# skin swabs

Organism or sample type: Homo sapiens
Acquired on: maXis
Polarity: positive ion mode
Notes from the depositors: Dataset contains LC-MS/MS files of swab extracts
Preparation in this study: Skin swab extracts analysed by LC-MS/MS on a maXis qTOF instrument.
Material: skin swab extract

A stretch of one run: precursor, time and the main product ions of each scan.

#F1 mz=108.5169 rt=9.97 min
100.960:10 99.943:18 98.014:100 89.999:6 89.006:24 87.003:22 86.008:25 82.015:21

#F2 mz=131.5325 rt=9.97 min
124.966:10 121.966:30 119.980:10 119.013:39 117.959:18 116.969:22 113.963:17 112.017:30 111.018:100 110.012:13 100.958:15 100.013:24 92.005:15 88.001:12

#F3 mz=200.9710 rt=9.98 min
200.973:100 182.958:32 177.978:59 169.937:24 159.966:35 159.940:43 158.956:57 155.972:55 153.971:28 141.958:23 131.933:29 128.948:26 115.974:43 114.952:28

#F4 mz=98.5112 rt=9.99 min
97.008:52 96.007:44 90.949:8 90.009:5 89.011:8 88.005:19 87.002:100 83.995:7 82.994:8 77.996:24 74.935:6

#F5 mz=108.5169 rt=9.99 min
99.947:64 98.940:30 98.012:93 96.009:43 94.089:15 90.006:35 87.003:100 82.997:50 74.972:40

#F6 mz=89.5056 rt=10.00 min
87.003:100 79.003:8 78.104:5 77.998:21

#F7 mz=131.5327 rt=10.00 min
126.959:12 124.965:15 120.961:22 119.975:18 119.012:27 117.958:16 116.969:37 113.964:100 111.021:83 100.953:4 100.014:19 98.962:17 90.938:27
